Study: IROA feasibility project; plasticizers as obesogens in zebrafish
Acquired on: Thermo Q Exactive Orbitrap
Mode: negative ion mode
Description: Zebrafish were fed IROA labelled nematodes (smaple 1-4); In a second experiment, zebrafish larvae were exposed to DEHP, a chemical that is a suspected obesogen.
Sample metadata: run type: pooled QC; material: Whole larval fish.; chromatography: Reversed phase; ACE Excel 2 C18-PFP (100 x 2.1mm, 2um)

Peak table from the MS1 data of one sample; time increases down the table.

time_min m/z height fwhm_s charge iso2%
7.66 439.185 2.3e4 2 - -
7.66 911.405 2.2e4 2 - -
7.66 519.215 1.1e5 3 - -
7.66 334.079 5.3e4 3 - -
7.66 310.107 5.2e4 3 - -
7.66 213.798 4.8e4 3 - -
7.66 512.196 4.6e4 3 - -
7.66 431.250 3.9e4 2 - -
7.66 388.066 3.1e4 3 - -
7.66 199.006 2.3e4 1 - -
7.66 225.062 2.1e4 4 - -
7.66 191.057 2.9e4 10 - -
7.66 573.168 2.6e4 1 - -
7.66 132.057 2.4e4 30 - -
7.66 276.093 2.3e4 1 - -
7.66 89.075 2.0e4 2 - -
7.66 508.179 1.9e4 3 - -
7.66 158.010 1.8e4 2 - -
7.66 199.062 1.5e4 1 - -
7.67 343.074 3.6e4 3 - -
7.67 360.049 3.6e4 2 - -
7.67 284.095 3.6e4 2 - -
7.67 175.062 3.4e4 40 - -
7.67 334.047 3.0e4 2 - -
7.67 187.061 2.7e4 3 - -
7.67 153.075 2.4e4 21 - -
7.67 509.186 1.8e4 3 - -
7.67 280.102 1.5e4 1 - -
7.67 299.097 9.2e4 1 - -
7.67 98.024 7.8e4 26 - -
7.67 99.019 7.6e4 18 - -
7.67 97.004 6.8e4 4 - -
7.67 202.991 2.4e4 2 - -
7.67 291.079 2.4e4 2 - -
7.67 581.184 2.1e4 1 - -
7.67 404.047 1.9e4 2 - -
7.67 328.101 1.8e4 2 - -
7.67 333.041 1.7e4 2 - -
7.67 368.059 1.5e4 1 - -
7.67 320.072 1.5e4 1 - -
7.67 184.036 1.5e4 4 - -
7.67 298.079 1.5e4 2 - -
7.68 412.064 5.2e4 2 - -
7.68 340.066 2.0e4 2 - -
7.68 135.031 1.7e4 61 - -
7.68 92.928 1.5e4 50 - -
7.68 89.024 3.9e4 51 - -
7.68 418.081 1.8e4 2 - -
7.69 152.978 5.2e4 50 - -
7.69 232.980 2.2e4 1 - -
7.69 198.894 1.9e4 33 - -
7.69 154.974 1.9e4 49 - -
7.69 107.044 1.9e4 50 - -
7.69 180.923 1.9e4 19 - -
7.69 171.002 1.7e4 48 - -
7.70 89.991 8.0e4 5 - -
7.70 217.962 1.7e4 25 - -
7.70 218.946 7.2e4 29 - -
7.70 240.928 3.3e4 43 - -
7.71 262.128 2.5e4 2 - -
7.71 312.942 2.1e4 16 - -
7.71 199.981 2.1e4 17 - -
7.73 172.940 4.3e4 28 - -
7.74 226.928 2.6e4 48 - -
7.75 198.936 9.4e4 49 - -
7.75 225.007 3.2e4 2 - -
7.77 238.878 1.6e4 13 - -
7.78 89.991 6.7e4 19 - -
7.79 131.071 4.3e4 4 - -
7.84 271.068 1.5e4 2 - -
7.86 203.092 1.6e4 4 - -
7.88 90.998 1.6e4 5 - -
7.89 112.989 5.3e4 26 - -
7.89 103.014 5.0e4 50 - -
7.89 178.978 2.9e4 34 - -
7.89 214.103 3.1e4 1 - -
7.89 242.098 2.1e4 2 - -
7.90 230.956 2.5e4 2 - -
7.90 233.103 1.5e4 2 - -
7.91 159.066 9.1e4 7 1 -
7.91 187.993 1.6e4 44 - -
7.91 172.098 1.6e4 2 - -
7.93 137.024 2.6e4 3 - -
7.93 188.994 2.6e4 3 - -
7.94 190.928 1.4e5 50 - -
7.94 190.002 1.5e4 3 - -
7.95 219.893 2.1e4 50 - -
7.95 245.093 1.7e4 2 - -
7.96 440.888 1.8e4 48 - -
7.97 92.007 7.4e4 13 - -
7.97 232.915 3.3e4 49 - -
7.98 359.098 2.1e4 3 - -
8.00 92.025 6.2e4 6 - -
8.00 90.993 2.6e4 2 - -
8.00 72.992 5.9e4 3 - -
8.02 245.093 5.4e4 2 1 -
8.02 95.025 3.8e4 21 - -
8.04 92.025 5.9e4 2 - -
8.04 227.132 4.3e4 2 - -
8.05 72.992 4.9e4 4 - -
8.08 92.025 5.9e4 4 - -
8.08 212.979 5.5e4 4 - -
8.10 168.989 7.3e4 4 - -
8.10 90.998 2.1e4 7 - -
8.10 259.876 1.6e4 45 - -
8.12 112.989 4.9e4 1 - -
8.12 121.030 7.7e4 19 - -
8.12 225.116 5.0e4 2 - -
8.12 286.089 3.3e4 2 1 -
8.12 83.036 1.7e4 50 - -
8.13 215.082 1.0e5 2 1 -
8.13 294.107 7.1e4 2 - -
8.13 362.095 1.6e4 2 - -
8.13 112.955 1.6e4 36 - -
8.13 283.069 1.5e4 2 - -
8.13 166.022 3.7e4 7 - -
8.13 203.092 1.8e4 6 - -
8.13 356.078 1.7e4 2 - -
8.14 72.992 4.2e4 23 - -
8.20 176.960 4.1e4 50 - -
8.20 191.989 2.1e4 2 - -
8.21 183.092 1.5e4 2 - -
8.21 99.019 3.5e4 4 - -
8.22 238.931 2.2e4 47 - -
8.22 160.976 2.0e4 49 - -
8.23 173.009 1.2e5 2 - -
8.23 323.043 2.9e4 2 - -
8.24 399.079 2.7e4 2 1 -
8.24 391.032 2.6e4 2 - -
8.24 178.949 6.9e4 50 - -
8.24 186.113 4.7e4 2 - -
8.25 226.966 2.1e4 48 - -
8.26 114.990 3.8e4 50 - -
8.26 78.958 2.0e4 9 - -
8.26 320.887 1.6e4 31 - -
8.26 229.098 1.4e5 2 1 -
8.26 240.135 4.8e4 2 - -
8.26 232.117 2.2e4 2 - -
8.26 297.086 2.0e4 2 - -
8.29 102.949 2.0e4 49 - -
8.30 243.946 1.7e4 49 - -
8.31 166.924 5.9e4 49 - -
8.31 92.025 5.9e4 19 - -
8.31 99.020 3.1e4 14 - -
8.31 300.901 1.6e4 35 - -
8.32 94.980 1.9e4 18 - -
8.33 229.139 2.2e4 2 - -
8.33 228.135 1.6e4 2 - -
8.34 247.119 3.5e4 4 - -
8.35 180.900 2.0e4 48 - -
8.35 175.959 1.0e5 50 - -
8.35 304.914 8.1e4 49 - -
8.35 316.946 4.1e4 42 - -
8.35 176.952 2.3e4 49 - -
8.35 112.953 1.7e4 49 - -
8.36 164.957 7.6e4 49 - -
8.36 384.936 1.8e4 36 - -
8.37 113.016 1.5e4 50 - -
8.38 112.989 5.7e4 16 - -
8.38 170.943 2.7e4 49 - -
8.39 229.098 4.0e4 2 1 -
8.39 258.915 1.8e4 49 - -
8.40 273.087 2.4e4 2 - -
8.40 82.971 1.7e4 31 - -
8.41 248.960 1.0e5 49 - -
8.42 87.008 3.8e4 5 - -
8.42 159.979 1.7e4 49 - -
8.42 136.932 1.6e4 48 - -
8.42 391.032 4.7e4 2 1 -
8.42 90.998 2.3e4 5 - -
8.42 111.008 1.6e4 2 - -
8.42 130.984 1.5e4 49 - -
8.42 135.971 1.5e4 31 - -
8.43 287.104 2.7e4 2 1 -
8.43 129.976 6.7e4 39 - -
8.43 104.954 6.3e4 49 - -
8.44 310.930 7.9e4 48 - -
8.44 185.082 1.6e4 6 - -
8.44 378.919 4.1e4 47 - -
8.45 372.902 2.5e4 48 - -
8.46 130.965 1.9e4 49 - -
8.46 187.097 3.6e4 6 - -
8.46 446.906 2.3e4 47 - -
8.46 78.958 2.0e4 12 - -
8.46 306.921 1.6e4 20 - -
8.47 305.096 3.2e4 2 1 -
8.47 231.931 2.2e4 49 - -
8.47 112.955 1.5e4 8 - -
8.48 197.963 4.0e4 33 - -
8.48 119.947 3.9e4 39 - -
8.48 146.966 3.1e4 37 - -
8.49 170.871 4.4e4 1 - -
8.49 71.012 2.9e4 1 - -
8.49 164.836 6.0e4 1 - -
8.49 312.024 2.6e4 1 - -
8.49 170.834 2.2e4 1 - -
8.49 168.836 1.5e4 1 - -
8.49 292.037 5.1e4 4 - -
8.49 254.064 1.8e4 1 - -
8.50 157.801 3.4e4 1 - -
